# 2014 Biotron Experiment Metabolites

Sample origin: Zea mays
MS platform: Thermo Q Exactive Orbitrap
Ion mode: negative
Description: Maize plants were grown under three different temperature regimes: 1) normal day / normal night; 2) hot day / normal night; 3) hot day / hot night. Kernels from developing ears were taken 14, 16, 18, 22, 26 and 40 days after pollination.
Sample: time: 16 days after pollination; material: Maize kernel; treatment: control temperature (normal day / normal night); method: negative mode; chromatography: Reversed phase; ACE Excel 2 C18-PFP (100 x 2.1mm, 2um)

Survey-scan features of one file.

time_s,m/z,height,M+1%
62,115.0035,1.3e7,-
62,191.0194,7.5e6,-
62,839.2289,8.2e5,38
63,96.9597,8.2e5,-
64,132.9978,1.0e6,-
65,89.0238,8.4e5,-
65,115.0034,1.2e7,-
65,201.0014,1.5e6,-
66,517.1406,1.5e6,21
66,112.9853,1.3e6,-
66,497.1121,8.0e5,-
66,133.0536,5.8e5,-
66,439.0744,1.3e6,19
66,75.0080,5.2e5,-
66,431.1040,2.2e6,-
66,132.9738,7.7e5,-
67,96.9597,7.8e5,-
67,88.9875,1.6e6,-
67,89.0239,7.6e5,-
68,304.9916,7.4e5,-
68,96.9692,5.5e5,-
69,289.0170,8.4e6,10
69,112.9990,6.7e5,-
69,252.9630,5.2e5,-
69,309.0456,3.2e6,-
70,588.0739,8.4e5,-
70,96.9597,8.1e5,-
71,96.9692,5.6e5,-
72,75.0080,5.7e5,-
72,331.0279,1.1e6,-
72,244.9909,7.8e5,-
73,426.0218,1.9e6,12
74,96.9597,8.8e5,-
78,89.0240,3.5e6,-
78,175.0244,2.4e7,7
78,243.0116,7.8e5,9
79,88.9875,7.1e6,-
79,157.0115,6.3e5,6
80,499.0602,6.1e5,-
80,457.0507,6.6e5,14
81,391.0157,8.0e5,-
81,116.9828,5.6e5,-
81,323.0283,1.3e7,10
81,145.0140,7.3e5,-
83,222.9831,5.6e5,8
85,519.1573,1.3e6,21
86,91.0031,5.9e6,-
86,112.9990,6.3e5,-
89,88.9875,5.5e6,-
90,88.9875,6.2e6,-
90,148.0437,5.7e5,-
95,91.0032,6.0e6,-
97,133.0506,1.6e6,-
99,91.0031,5.9e6,-
100,306.0759,9.4e6,10
100,160.0615,6.5e5,8
101,328.0577,2.0e6,12
102,91.0031,5.9e6,-
105,190.9281,6.4e5,-
105,96.9692,8.3e5,-
105,180.9732,7.9e5,4
107,346.0550,6.2e6,-
107,414.0432,1.1e6,-
109,91.0031,5.9e6,-
109,347.0589,6.7e5,17
112,538.0826,6.4e5,19
114,87.0082,9.0e5,-
117,128.0354,1.8e6,-
117,191.0126,6.9e5,-
120,87.0082,8.9e5,5
120,88.9875,1.1e7,-
120,193.0231,1.7e6,9
121,91.0031,6.1e6,-
121,427.0095,1.3e6,14
121,405.0274,6.2e6,14
122,191.0194,1.3e8,6
122,111.0086,3.5e6,5
122,259.0067,2.3e6,-
122,173.0088,1.1e6,7
122,219.0116,1.0e6,8
122,87.0082,9.5e5,-
122,234.9836,7.6e5,-
122,619.0373,6.4e5,21
122,302.9963,1.1e6,10
123,274.9720,7.3e5,-
124,91.0031,6.2e6,-
124,213.0016,1.4e6,-
125,280.9883,1.5e6,-
127,362.0507,5.4e5,11
128,161.0090,1.5e6,6
130,115.0035,3.4e6,4
130,182.9907,6.2e5,7
132,91.0031,6.1e6,-
134,174.9557,2.3e6,-
134,242.9433,5.5e5,-
134,190.9286,6.5e5,3
135,180.9732,8.3e5,4
136,91.0031,5.9e6,-
136,133.0506,6.1e5,-
136,156.9752,5.8e5,4
140,331.0280,1.0e6,-
141,91.0031,6.0e6,-
141,88.9875,9.3e6,-
142,236.9777,5.7e5,-
142,73.0288,1.8e6,3
144,99.0083,7.0e5,-
144,117.0193,8.7e7,0
144,257.0277,7.7e6,9
144,118.0226,4.0e6,-
144,279.0097,1.6e6,9
144,228.9959,1.1e6,-
144,300.9913,7.6e5,-
144,200.9714,7.1e5,7
145,224.9518,5.8e5,-
145,185.0064,3.1e6,-
146,173.0088,1.0e6,-
148,206.9886,1.5e6,-
152,91.0031,6.2e6,-
157,91.0031,6.2e6,-
162,91.0031,6.2e6,-
163,88.9875,7.5e6,-
167,91.0031,6.2e6,-
168,88.9875,8.4e6,-
169,91.0031,6.4e6,-
172,91.0031,6.1e6,-
173,91.0031,6.4e6,-
173,88.9875,8.5e6,-
175,88.9875,8.2e6,-
179,88.9875,8.5e6,-
179,243.0620,6.8e5,-
181,91.0031,6.2e6,-
184,91.0031,6.4e6,-
186,88.9875,7.7e6,-
191,88.9875,8.0e6,-
191,91.0031,6.4e6,-
195,88.9875,8.7e6,-
196,91.0031,6.5e6,-
198,88.9875,7.5e6,-
198,91.0031,6.7e6,-
199,88.9875,7.3e6,-
200,173.0088,6.4e5,-
202,129.0194,7.9e5,6
204,88.9875,8.4e6,-
210,91.0031,6.5e6,3
213,248.0536,1.2e6,-
214,91.0031,6.6e6,-
219,88.9875,8.1e6,-
223,91.0031,6.9e6,-
225,91.0031,6.8e6,-
229,91.0031,6.8e6,-
231,88.9875,8.8e6,-
238,88.9875,8.7e6,-
238,116.9828,5.6e5,-
239,91.0031,7.1e6,-
248,88.9875,8.0e6,-
249,91.0031,7.0e6,-
254,88.9875,8.9e6,-
255,91.0031,7.2e6,-
258,88.9875,8.4e6,-
259,88.9875,8.1e6,-
262,200.9653,1.1e6,-
265,156.9752,9.8e5,-
265,88.9875,9.7e6,-
267,91.0031,7.3e6,-
271,91.0031,7.0e6,-
271,88.9875,8.2e6,-
273,91.0031,6.8e6,-
276,91.0031,7.2e6,-
276,88.9875,7.7e6,-
278,88.9875,7.9e6,-
279,88.9875,8.5e6,-
282,198.9360,1.2e6,-
283,91.0031,7.1e6,-
286,88.9875,8.7e6,-
288,88.9875,9.0e6,-
290,91.0031,7.1e6,2
292,88.9875,9.2e6,-
294,91.0031,7.4e6,2
302,88.9875,8.3e6,-
304,88.9875,8.4e6,-
306,91.0031,7.1e6,-
309,172.9370,5.8e5,-
310,88.9875,8.7e6,-
321,88.9875,8.5e6,-
328,88.9875,9.1e6,-
331,88.9875,8.9e6,-
338,88.9875,8.0e6,-
347,91.0031,7.6e6,-
355,312.0943,9.9e5,12
365,88.9875,4.6e6,-
367,96.9692,9.0e5,-
371,88.9875,3.6e6,-
382,282.0838,1.8e6,10
383,350.0720,5.4e5,12
383,88.9876,2.3e6,-
388,91.0031,8.2e6,-
390,146.9386,5.4e5,-
395,462.0663,5.2e5,18
398,536.1116,8.4e5,20
401,297.0567,6.4e5,11
